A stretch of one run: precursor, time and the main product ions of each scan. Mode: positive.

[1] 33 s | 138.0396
```
56.9651 36
84.9597 100
97.9910 4
102.9701 12
115.0241 15
133.0345 34
```

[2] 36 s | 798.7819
```
80.9479 43
90.9765 16
96.9217 100
98.9190 40
112.8957 94
114.8931 41
206.8938 17
216.9225 30
224.8643 16
232.8967 25
234.8942 15
254.8235 26
256.8201 19
272.7942 17
```

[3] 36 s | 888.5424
```
80.9477 13
82.9449 4
96.9218 50
98.9188 25
112.8957 100
114.8930 36
206.8938 4
254.8235 5
256.8204 10
270.7968 8
272.7942 13
274.7914 8
```

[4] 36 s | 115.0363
```
58.0655 7
87.0919 6
115.0366 100
```

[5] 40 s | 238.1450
```
90.9477 9
107.9504 6
125.9606 6
131.9505 5
133.9660 7
145.9661 11
149.9611 16
151.9764 14
163.9765 19
164.9844 10
177.9922 100
179.9714 5
192.1229 6
208.0032 6
```

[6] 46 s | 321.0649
```
149.0121 6
164.9843 5
199.0079 16
211.0077 16
228.0224 4
228.9760 35
229.0184 100
246.9786 51
247.0290 4
```

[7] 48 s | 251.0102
```
128.0703 5
128.9533 5
135.0227 9
142.9686 4
158.9637 8
160.9794 13
164.9852 9
175.9770 16
176.9743 100
184.9792 6
201.9930 5
202.9897 16
251.0109 17
```

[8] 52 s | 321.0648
```
149.0122 8
154.9818 5
199.0077 15
211.0074 12
228.9681 34
229.0183 100
246.9789 53
247.0291 5
```

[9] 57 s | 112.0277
```
56.9651 17
75.0097 18
84.0150 100
90.0150 5
93.0203 84
```

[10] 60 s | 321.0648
```
149.0119 8
184.0276 5
191.0228 7
199.0079 17
211.0074 17
228.0222 4
228.9674 23
229.0183 100
246.9787 41
```

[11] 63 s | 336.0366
```
157.9904 7
177.9924 13
206.9950 100
217.0032 17
230.0110 8
```

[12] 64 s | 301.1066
```
157.0608 7
202.9999 18
209.0601 18
221.0105 100
221.0882 5
```

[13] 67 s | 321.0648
```
149.0122 7
199.0075 13
211.0079 17
228.9680 29
229.0182 100
246.9789 48
```

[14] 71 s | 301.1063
```
164.9838 5
202.9994 28
221.0102 100
221.0303 5
```

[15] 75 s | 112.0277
```
56.9651 16
75.0097 19
84.0149 100
90.0149 6
93.0202 84
99.0202 5
```

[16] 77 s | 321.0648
```
149.0121 9
199.0081 13
211.0081 13
228.9676 30
229.0184 100
246.9789 55
```

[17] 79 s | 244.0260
```
158.9805 7
164.9843 10
202.9715 7
202.9997 22
221.0105 100
244.0270 5
```

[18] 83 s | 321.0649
```
149.0123 7
199.0077 15
209.0601 8
211.0077 15
221.0109 29
228.0229 7
228.9680 29
229.0183 100
246.9794 36
247.0777 5
```

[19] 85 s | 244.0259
```
164.9845 10
202.9999 17
221.0105 100
```

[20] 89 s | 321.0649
```
130.0854 6
149.0121 4
199.0077 16
211.0077 13
221.0112 12
228.9681 25
229.0187 100
246.9786 45
```

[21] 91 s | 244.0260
```
164.9846 13
198.1124 4
202.9998 11
221.0106 100
244.0267 4
```

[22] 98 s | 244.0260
```
98.0602 5
158.9806 5
164.9844 16
191.0003 5
202.9995 18
221.0106 100
```

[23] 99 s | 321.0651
```
199.0080 15
211.0079 14
228.9682 32
229.0183 100
246.9788 50
257.0587 20
```

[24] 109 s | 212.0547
```
111.9844 5
146.9738 58
147.9446 5
147.9763 5
149.0123 5
156.0655 4
164.9845 14
169.9898 54
170.9929 9
171.0631 4
184.0604 96
188.0012 5
194.0808 11
212.0552 100
```

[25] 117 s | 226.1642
```
126.0536 7
143.9196 25
152.9867 10
155.1848 7
161.9292 9
164.9843 14
166.0588 7
180.0656 12
184.9487 100
197.0126 12
207.0542 9
208.0598 9
209.0124 7
223.0748 28
```

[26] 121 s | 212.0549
```
146.9738 36
147.9451 7
147.9767 3
156.0658 4
164.9845 11
169.9898 36
170.9929 5
184.0603 85
212.0551 100
```

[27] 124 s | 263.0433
```
149.0115 17
164.9844 21
170.9958 14
172.0755 10
189.0068 100
207.0173 58
244.1000 22
245.0324 11
263.0433 34
```

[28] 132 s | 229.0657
```
113.9638 17
131.9743 9
135.0234 10
154.9817 36
155.0294 19
164.9845 81
172.9921 15
173.0393 13
180.9974 14
188.0003 30
199.0079 58
205.9874 10
209.0599 100
211.0080 17
```

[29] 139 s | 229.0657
```
113.9637 17
131.9742 8
154.9816 32
155.0292 16
164.9845 79
172.9924 13
173.0392 13
180.9974 12
183.0765 16
188.0004 27
199.0079 53
205.9874 10
209.0599 100
211.0076 17
```

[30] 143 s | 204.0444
```
121.9576 6
133.0075 4
145.0075 31
151.0181 9
158.1536 5
163.0179 100
181.0287 45
```

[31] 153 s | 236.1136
```
112.9909 6
131.0014 13
136.0617 63
149.0121 11
175.9969 3
208.0965 3
236.1137 100
```

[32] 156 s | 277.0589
```
185.0119 15
203.0224 100
221.0330 64
226.0385 5
235.1693 4
277.0587 14
```

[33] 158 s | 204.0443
```
121.9579 8
133.0077 5
140.1435 6
145.0076 36
145.0647 6
151.0182 9
163.0179 100
181.0286 49
186.1491 5
```

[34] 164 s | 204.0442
```
121.9579 9
133.0075 5
145.0076 35
151.0182 8
163.0179 100
181.0286 42
```

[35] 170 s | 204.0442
```
121.9577 9
133.0075 4
145.0076 34
151.0181 9
163.0180 100
168.1383 44
181.0286 45
186.1487 18
```

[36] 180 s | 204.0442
```
121.9579 9
133.0074 4
144.1382 10
145.0075 33
151.0180 8
163.0179 100
181.0285 47
186.0912 9
```

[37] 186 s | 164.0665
```
82.0138 19
100.0243 100
105.0335 9
115.0866 25
118.0349 34
121.9579 12
123.0401 10
123.9548 9
131.0017 6
141.0508 4
149.0121 14
164.0694 5
```

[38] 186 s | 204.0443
```
121.9577 12
133.0076 5
139.9819 5
145.0076 33
151.0183 9
163.0179 100
181.0286 42
```

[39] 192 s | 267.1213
```
69.0700 20
79.0542 47
81.0699 51
97.0648 56
99.0440 21
107.0492 51
109.0647 30
125.0596 34
135.0440 100
151.0753 17
153.0550 22
169.0859 39
203.1063 17
267.1199 95
```

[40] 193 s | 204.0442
```
121.9578 14
133.0074 4
136.0616 6
139.9819 4
145.0075 33
151.0181 8
163.0179 100
181.0286 47
```

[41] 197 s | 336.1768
```
136.0617 100
138.0518 10
150.0526 32
221.1147 40
290.1667 10
336.1739 85
```

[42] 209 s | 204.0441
```
121.9578 16
133.0076 5
139.9819 6
145.0075 34
151.0180 8
163.0179 100
181.0286 45
```

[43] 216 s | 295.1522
```
107.0854 13
109.1012 10
135.0801 11
135.1169 11
145.1009 13
175.0753 10
191.1065 100
215.1428 17
231.1372 24
233.1537 12
249.1485 10
259.1323 21
277.1417 22
295.1516 67
```

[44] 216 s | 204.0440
```
121.9577 15
139.9819 5
145.0075 35
151.0181 8
163.0179 100
181.0285 45
```

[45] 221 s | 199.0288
```
74.0965 12
97.0076 10
100.0757 5
106.9919 52
115.9643 8
125.0025 100
128.9507 7
148.0184 7
158.0029 80
176.0134 26
```

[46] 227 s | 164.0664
```
82.0137 18
100.0242 100
105.0334 7
115.0865 19
118.0348 34
121.9578 7
123.0401 13
123.9547 5
141.0508 5
149.0120 10
```

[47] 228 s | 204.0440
```
121.9578 17
133.0077 5
139.9819 5
145.0075 29
151.0180 8
163.0179 100
176.0706 9
181.0286 48
```

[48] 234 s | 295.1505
```
221.0958 12
249.0907 27
267.1012 100
277.0855 12
```

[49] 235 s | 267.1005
```
107.0492 6
173.0597 4
189.0544 3
189.0908 3
194.0411 5
207.0810 6
221.0960 41
225.0908 20
239.1065 3
249.0908 61
267.0987 100
```

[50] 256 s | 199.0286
```
74.0964 12
97.0077 9
106.9919 54
115.9641 12
125.0025 100
128.9508 5
130.0081 5
148.0181 5
158.0029 86
176.0133 33
```

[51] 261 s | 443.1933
```
241.0744 10
259.0851 100
277.0956 86
282.1009 7
300.1107 5
443.1967 8
```

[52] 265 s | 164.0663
```
82.0137 19
100.0243 100
105.0335 7
115.0866 18
118.0349 33
121.9578 6
123.0402 14
123.9548 5
141.0508 5
149.0121 9
```

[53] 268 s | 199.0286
```
74.0964 11
97.0075 9
106.9918 47
115.9640 12
125.0024 100
128.9508 5
130.0078 4
148.0183 6
158.0027 81
176.0133 29
```

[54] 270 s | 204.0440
```
121.9578 26
133.0077 4
139.9686 4
139.9817 5
145.0075 31
151.0181 6
163.0178 100
181.0286 43
```

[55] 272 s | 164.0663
```
82.0137 18
100.0242 100
105.0334 6
115.0865 22
118.0348 33
121.9578 7
123.0402 13
123.9547 5
131.0014 4
141.0507 5
149.0120 11
```

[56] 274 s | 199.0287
```
74.0963 9
97.0076 9
106.9919 50
115.9641 15
125.0024 100
128.9507 7
130.0079 5
148.0184 6
158.0028 83
176.0133 33
```

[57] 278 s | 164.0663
```
82.0137 19
100.0242 100
105.0334 6
115.0866 18
118.0349 33
121.9577 7
123.0402 13
123.9548 4
141.0507 5
149.0121 9
```

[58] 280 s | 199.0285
```
74.0964 10
97.0075 9
106.9919 55
115.9641 17
125.0025 100
128.9505 7
130.0081 5
148.0182 7
158.0028 89
176.0133 36
```

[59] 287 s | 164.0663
```
82.0137 20
100.0242 100
105.0334 6
115.0866 18
118.0348 35
121.9578 7
123.0401 13
123.9546 5
141.0507 6
149.0122 8
```

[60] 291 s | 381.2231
```
95.0851 1
118.8657 1
151.0908 1
182.0491 1
194.0495 1
221.1147 1
250.1125 13
252.0692 2
263.1600 2
362.2338 1
363.2453 2
381.2225 100
```

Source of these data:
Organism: Gorilla gorilla
MS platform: Q Exactive
Extract: 50% methanol
Method: LC-MS/MS, Q Exactive, DDA
Material: feces
Project: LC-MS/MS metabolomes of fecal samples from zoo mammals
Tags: Feces
MassIVE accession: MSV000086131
